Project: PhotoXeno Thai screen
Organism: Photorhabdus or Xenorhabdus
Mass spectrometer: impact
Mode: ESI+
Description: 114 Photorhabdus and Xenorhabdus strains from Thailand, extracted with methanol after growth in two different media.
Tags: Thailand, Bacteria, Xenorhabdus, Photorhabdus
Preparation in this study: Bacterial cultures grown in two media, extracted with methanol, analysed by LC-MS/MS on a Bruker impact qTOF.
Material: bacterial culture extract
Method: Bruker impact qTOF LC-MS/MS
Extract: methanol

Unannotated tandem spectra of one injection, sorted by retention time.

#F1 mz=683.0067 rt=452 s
strong (>30%): 102.066 124.079 133.085 177.112 221.139
medium (5-30%): 146.093 155.098 168.107 199.125 265.164

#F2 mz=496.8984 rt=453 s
strong (>30%): 100.111 156.101 354.275
medium (5-30%): 128.106 227.175 283.201 355.278 368.290 375.298 496.901

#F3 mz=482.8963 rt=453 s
strong (>30%): 100.111 216.207 311.749 368.291 375.298 375.800 438.848
medium (5-30%): 248.199 312.250 439.350

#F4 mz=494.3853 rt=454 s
strong (>30%): 100.111 156.101 354.275
medium (5-30%): 128.106 199.180 227.175 283.202 355.279 368.291 375.299

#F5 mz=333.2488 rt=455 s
strong (>30%): 100.111 114.090 129.101 185.164 213.159 326.245
medium (5-30%): 95.085 105.069 199.162 312.227

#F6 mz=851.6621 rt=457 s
strong (>30%): 100.111 224.165 340.259 354.275 467.359 594.458
medium (5-30%): 210.149 341.262 355.278 468.362

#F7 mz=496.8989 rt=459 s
strong (>30%): 100.111 156.101 354.275
medium (5-30%): 128.106 199.181 227.175 283.201 355.279 368.291 496.902

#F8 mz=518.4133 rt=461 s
strong (>30%): 100.111 133.085 156.101 340.259 354.275 410.817 474.367
medium (5-30%): 102.066 128.106 216.207

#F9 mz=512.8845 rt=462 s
strong (>30%): 100.111 102.066 124.080 133.085 146.093 156.101 177.112 354.275 386.247
medium (5-30%): 128.106

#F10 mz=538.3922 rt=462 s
strong (>30%): 100.111 102.066 124.080 133.085 156.102
medium (5-30%): 118.068 128.106 177.112 340.259 354.275

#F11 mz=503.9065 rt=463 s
strong (>30%): 100.111 368.291
medium (5-30%): 128.106 156.101 213.196 241.191 283.201 369.294 383.817 503.909

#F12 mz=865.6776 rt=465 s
strong (>30%): 100.111 224.164 354.275 481.374
medium (5-30%): 227.175 355.278 368.290 482.379 608.473 609.478

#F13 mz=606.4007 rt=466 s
strong (>30%): 102.066 124.080 133.085 142.085 146.093
medium (5-30%): 114.090 144.077 155.098 177.112 372.232

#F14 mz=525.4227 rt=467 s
strong (>30%): 100.111 124.079 133.085 156.101 216.207 340.259 354.275 417.825 424.832 481.375

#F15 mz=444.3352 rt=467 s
strong (>30%): 100.110
medium (5-30%): 95.084 109.100 118.068 126.090 128.106 131.118 313.722 424.347 431.853

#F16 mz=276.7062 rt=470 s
strong (>30%): 114.091 150.129 185.165 213.159 220.089
medium (5-30%): 182.118 192.093 196.132 205.101 235.112

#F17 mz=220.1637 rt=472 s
strong (>30%): 105.069 114.091 122.098 134.955 191.084 192.093
medium (5-30%): 100.072 150.125 178.947 193.095

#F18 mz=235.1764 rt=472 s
strong (>30%): 105.068 189.068 203.083
medium (5-30%): 116.105 126.046 131.003 192.094 202.079 219.082 220.085

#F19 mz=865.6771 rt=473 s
strong (>30%): 100.111 354.275 481.373
medium (5-30%): 133.085 224.165 227.175 326.243 355.277 482.376 608.474

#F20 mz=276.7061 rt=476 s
strong (>30%): 114.090 150.129 185.165 213.160 220.088
medium (5-30%): 192.094 196.133 203.086 205.102 235.112

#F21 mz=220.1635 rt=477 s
strong (>30%): 191.085 192.093
medium (5-30%): 105.069 114.090 122.094 134.954 176.088 178.077 178.947 217.106

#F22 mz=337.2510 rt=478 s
strong (>30%): 150.129 220.167 326.244
medium (5-30%): 105.068 185.165 196.133 213.159 235.180 276.710 327.247

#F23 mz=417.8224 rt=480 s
strong (>30%): 410.332 410.833 411.337
medium (5-30%): 100.111 235.180 244.151 300.694 388.319 388.821 411.839

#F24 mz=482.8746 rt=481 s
strong (>30%): 100.111 131.117 244.202 258.218 297.734 340.259 354.275 361.283 417.825 418.326

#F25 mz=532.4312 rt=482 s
strong (>30%): 100.111 102.066 124.080 133.085 146.093 216.207 354.275 424.833 425.334 488.383

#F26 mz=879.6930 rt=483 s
strong (>30%): 100.111 224.164 368.290 369.294 495.390
medium (5-30%): 133.085 241.191 496.394 622.489 749.588

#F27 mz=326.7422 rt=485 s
strong (>30%): 114.090 142.086 152.946 185.165 196.133 213.159
medium (5-30%): 95.084 129.101 131.047 150.130

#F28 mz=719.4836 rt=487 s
strong (>30%): 102.066 133.085 326.244 340.259 453.343
medium (5-30%): 124.079 177.112 210.149 213.160 327.247

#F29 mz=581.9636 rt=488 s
strong (>30%): 102.066 124.080 133.085 146.093 177.112
medium (5-30%): 117.090 155.098 168.107 199.125 221.138

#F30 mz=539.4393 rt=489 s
strong (>30%): 100.111 102.066 133.085 156.102 216.207 354.275 368.290 431.841 432.342 495.390

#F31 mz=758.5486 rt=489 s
strong (>30%): 298.212 411.296
medium (5-30%): 159.092 185.128 196.133 245.186 299.216 312.135 413.182 524.380

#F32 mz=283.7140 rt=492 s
strong (>30%): 100.111 192.093 220.088
medium (5-30%): 114.090 157.137 203.085 205.101 213.159 221.091 235.112

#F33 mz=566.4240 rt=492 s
strong (>30%): 102.066 124.080 133.085 146.093 210.149 326.243
medium (5-30%): 100.110 177.113 340.259 566.427

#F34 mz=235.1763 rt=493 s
strong (>30%): 105.069 191.084 202.077 203.087 220.090
medium (5-30%): 101.022 103.053 118.910 120.967 149.969

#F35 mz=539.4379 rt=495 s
strong (>30%): 102.066 124.080 133.085 146.093 177.112
medium (5-30%): 100.111 144.076 155.098 168.107 221.137

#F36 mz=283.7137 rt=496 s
strong (>30%): 192.093 220.088 248.107
medium (5-30%): 100.111 189.078 203.085 205.101 221.092 235.112 280.133

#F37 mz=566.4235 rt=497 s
strong (>30%): 102.066 124.079 133.085 146.093
medium (5-30%): 144.076 155.098 166.089 177.112 210.148 326.243

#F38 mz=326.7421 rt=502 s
strong (>30%): 114.090 142.086
medium (5-30%): 152.946 171.149 185.165 196.133 199.142 213.160 255.172 312.228

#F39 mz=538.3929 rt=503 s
strong (>30%): 102.066 124.079 133.085
medium (5-30%): 100.111 117.090 142.085 144.076 146.093 155.098 177.112

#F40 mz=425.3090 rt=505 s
strong (>30%): 100.111 114.090 118.067 140.070 142.086 196.134 213.161 358.219
medium (5-30%): 185.165 228.106

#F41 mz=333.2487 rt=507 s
strong (>30%): 114.090 150.129 213.160 220.168 276.710 326.243
medium (5-30%): 142.086 185.164 196.133 327.246

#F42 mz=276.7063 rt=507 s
strong (>30%): 192.093 220.088
medium (5-30%): 114.090 150.129 185.165 203.086 204.093 205.101 213.160 235.112

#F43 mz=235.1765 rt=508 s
strong (>30%): 105.069
medium (5-30%): 103.053 106.071 115.052 121.931 134.920 155.068 199.178 202.080 220.080

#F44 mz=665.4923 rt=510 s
strong (>30%): 102.066 124.080 133.085 177.112
medium (5-30%): 117.091 144.076 146.093 166.090 188.103 326.243

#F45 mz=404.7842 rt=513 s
strong (>30%): 100.111 213.161 227.175 235.180 236.154 292.697 326.244 404.787
medium (5-30%): 185.164 327.246

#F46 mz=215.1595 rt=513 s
strong (>30%): 134.955 189.074 191.086
medium (5-30%): 98.059 114.089 127.047 154.074 165.076 192.093 211.132

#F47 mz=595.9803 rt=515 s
strong (>30%): 100.111 102.066 124.080 133.085 177.112
medium (5-30%): 128.106 144.076 146.093 156.101 354.275

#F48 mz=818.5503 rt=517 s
strong (>30%): 358.215 471.300
medium (5-30%): 118.068 196.133 217.137 245.132 359.219 472.303 584.383 585.386

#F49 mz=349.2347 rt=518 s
strong (>30%): 100.110 236.153 292.696
medium (5-30%): 114.090 118.067 142.086 166.115 196.133 217.138 227.175

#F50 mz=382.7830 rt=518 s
strong (>30%): 100.111 114.090 130.064 142.086 220.169 276.710 326.245 364.131
medium (5-30%): 151.086 213.159

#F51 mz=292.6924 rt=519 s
strong (>30%): 105.068 122.095 191.118
medium (5-30%): 99.079 100.111 106.073 129.102 168.102 173.106 192.122

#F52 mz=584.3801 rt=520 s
strong (>30%): 102.066 124.079 133.085 146.093 177.112
medium (5-30%): 129.102 144.076 155.099 168.106 243.181

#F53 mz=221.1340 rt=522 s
strong (>30%): 105.067 191.085
medium (5-30%): 103.005 116.966 134.953 148.034 166.075 176.061 178.077 190.077

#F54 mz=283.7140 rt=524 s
strong (>30%): 192.093 220.088
medium (5-30%): 100.111 114.090 193.097 203.085 205.100 221.092 235.112
weak (<5%): 204.092

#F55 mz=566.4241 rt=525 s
strong (>30%): 102.066 124.080 133.085 177.112 210.149 326.244 566.427
medium (5-30%): 144.076 146.094 213.160

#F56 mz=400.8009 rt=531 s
strong (>30%): 100.111 220.168 249.196 276.710 277.211 326.244 340.260
medium (5-30%): 196.133 213.160 340.761

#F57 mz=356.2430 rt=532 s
strong (>30%): 100.111
medium (5-30%): 101.113 118.069 199.180 210.148 234.183 297.733 300.205 310.097 340.260

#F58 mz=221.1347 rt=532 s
strong (>30%): 105.069 134.955 191.086 192.093
medium (5-30%): 102.913 118.925 150.949 165.071 202.079 203.087

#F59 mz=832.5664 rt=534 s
strong (>30%): 358.215 471.299
medium (5-30%): 118.068 196.133 217.136 245.132 359.219 372.231 485.315 598.398

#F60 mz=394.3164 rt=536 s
strong (>30%): 100.111 394.319
medium (5-30%): 165.102 224.163 248.198 276.709 326.244 368.290 385.317 385.812

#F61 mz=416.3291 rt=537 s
strong (>30%): 100.111 119.085 236.154 249.195 292.696 293.197 356.246 358.215 416.332
medium (5-30%): 356.747

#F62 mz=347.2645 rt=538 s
strong (>30%): 100.111 227.175 340.259
medium (5-30%): 114.091 142.086 157.137 210.150 234.184 290.726 291.227

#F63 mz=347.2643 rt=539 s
strong (>30%): 100.111 227.175 340.259
medium (5-30%): 114.091 142.085 157.137 210.149 213.161 290.726 326.244

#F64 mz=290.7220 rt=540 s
strong (>30%): 100.111
medium (5-30%): 101.115 105.069 114.093 119.085 152.950 154.946 156.944 211.146 288.170

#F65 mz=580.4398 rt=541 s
strong (>30%): 102.066 124.080 133.085 177.112
medium (5-30%): 117.090 144.076 146.093 166.090 224.164 326.244

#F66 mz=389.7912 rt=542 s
strong (>30%): 166.054 310.239 328.248 378.305 387.311
medium (5-30%): 149.026 220.168 276.710 326.243 387.814

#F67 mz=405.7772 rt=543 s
strong (>30%): 100.111 227.176 283.718 340.259 347.268
medium (5-30%): 249.196 284.219 290.725 326.244 347.769

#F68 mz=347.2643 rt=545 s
strong (>30%): 100.111 326.244
medium (5-30%): 114.090 142.085 150.129 210.148 213.159 220.168 227.175 283.718

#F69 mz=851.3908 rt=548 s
strong (>30%): 100.111 118.067 210.149 245.132 358.216 372.232 373.235 437.194 485.315 486.318

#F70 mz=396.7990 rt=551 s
strong (>30%): 100.111 104.052 150.057 283.718 394.320
medium (5-30%): 326.243 329.679 340.259 359.681 385.312

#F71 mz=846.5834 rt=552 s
strong (>30%): 358.216 372.232 471.300 485.315
medium (5-30%): 118.067 217.137 245.131 359.219 437.193 598.399

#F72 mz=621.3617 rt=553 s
strong (>30%): 102.066 124.080 133.085 146.093 177.112
medium (5-30%): 117.090 155.099 166.090 168.107 221.138

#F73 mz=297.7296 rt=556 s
strong (>30%): 105.032 179.085
medium (5-30%): 100.110 106.036 175.038 180.089 207.080 225.091 235.075
weak (<5%): 208.085

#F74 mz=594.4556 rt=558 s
strong (>30%): 102.066 124.080 133.085 177.112
medium (5-30%): 117.090 144.076 146.093 155.098 166.090 168.107

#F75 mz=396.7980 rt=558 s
strong (>30%): 100.110 220.166 240.184 276.709 296.725 321.110 340.259
medium (5-30%): 227.173 283.717 326.244

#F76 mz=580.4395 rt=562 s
strong (>30%): 102.066 124.080 133.085 177.112
medium (5-30%): 146.094 155.099 166.090 210.149 224.165 326.243

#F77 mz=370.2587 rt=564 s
strong (>30%): 100.111 268.263 363.295
medium (5-30%): 109.101 129.101 197.946 306.707 354.267 359.306 367.136

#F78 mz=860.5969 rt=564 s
strong (>30%): 100.111 210.149 358.216 372.232 485.316 499.331
medium (5-30%): 118.067 245.132 373.235 612.414

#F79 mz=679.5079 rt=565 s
strong (>30%): 102.066 117.090 124.080 133.085 146.093 177.112
medium (5-30%): 144.076 155.099 219.080 265.086

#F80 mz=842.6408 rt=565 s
strong (>30%): 100.111 354.275 481.374
medium (5-30%): 199.180 224.164 227.175 355.278 368.291 482.378 608.474

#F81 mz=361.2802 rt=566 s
strong (>30%): 100.111 241.192
medium (5-30%): 128.106 156.104 164.146 224.164 259.073 288.076 304.742 354.275

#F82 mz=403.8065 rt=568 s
strong (>30%): 100.110 219.078 227.175 265.086 283.717 292.047 340.258 361.103
medium (5-30%): 196.132 347.265

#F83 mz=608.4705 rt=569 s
strong (>30%): 102.066 124.080 133.085 146.093 177.112
medium (5-30%): 99.079 117.090 144.077 155.098 166.090

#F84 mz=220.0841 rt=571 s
strong (>30%): 191.085 192.092
medium (5-30%): 165.070 189.070 190.077
weak (<5%): 115.053 193.096

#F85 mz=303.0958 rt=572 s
strong (>30%): 192.090 193.097 221.092
medium (5-30%): 203.083 204.089 205.097 206.104 220.087 222.095 303.098

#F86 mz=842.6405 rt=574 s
strong (>30%): 100.111 340.260 354.275 467.359
medium (5-30%): 210.149 224.165 227.175 341.263 468.362 594.458

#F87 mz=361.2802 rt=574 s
strong (>30%): 205.101 220.088
medium (5-30%): 100.111 206.105 221.092 231.080 235.112 236.115 263.106 281.117

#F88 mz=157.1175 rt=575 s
strong (>30%): 115.053 116.061 127.053 144.056 155.060
medium (5-30%): 101.039 126.047 128.061 129.044 145.064

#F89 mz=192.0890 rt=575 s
strong (>30%): 165.070 189.070 190.077 192.092
medium (5-30%): 115.053 152.061 166.073
weak (<5%): 164.061 176.062 178.078

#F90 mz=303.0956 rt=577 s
strong (>30%): 192.092 193.096 204.091 220.088 221.091 236.114
medium (5-30%): 191.083 205.100 243.078 303.098

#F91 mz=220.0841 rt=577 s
strong (>30%): 191.085 192.092
medium (5-30%): 165.070 189.070 190.077
weak (<5%): 115.053 193.096

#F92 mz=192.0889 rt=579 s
strong (>30%): 165.070 189.070 190.077 192.092
medium (5-30%): 107.048 115.053 135.044 152.062
weak (<5%): 153.067 166.075

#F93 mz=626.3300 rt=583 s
strong (>30%): 102.066 124.080 133.085 146.093 177.113 626.334
medium (5-30%): 99.079 117.090 144.076 155.099

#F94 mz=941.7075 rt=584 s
strong (>30%): 100.111 340.259 453.343
medium (5-30%): 210.149 213.160 326.244 341.262 354.275 467.359 580.443

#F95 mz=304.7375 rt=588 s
strong (>30%): 100.111 136.974 303.099
medium (5-30%): 105.069 122.094 134.955 203.083 223.945 224.164 288.229

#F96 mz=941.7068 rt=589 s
strong (>30%): 100.111 326.243 340.259 453.343
medium (5-30%): 210.149 341.262 354.275 454.346 566.427 580.442

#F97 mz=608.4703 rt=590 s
strong (>30%): 102.066 124.080 133.085 146.094 177.112
medium (5-30%): 99.079 117.090 144.076 155.098 166.090

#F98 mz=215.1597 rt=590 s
strong (>30%): 191.086 192.093
medium (5-30%): 114.045 130.007 138.127 142.039 165.069 189.067 190.079 203.085

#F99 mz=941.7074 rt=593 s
strong (>30%): 326.244 340.259 453.343 566.426
medium (5-30%): 100.111 210.149 213.159 341.263 439.327 454.347

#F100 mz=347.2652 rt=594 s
strong (>30%): 100.111 129.100 130.065 185.989 192.093 220.089 235.109
medium (5-30%): 136.974 156.102 191.088
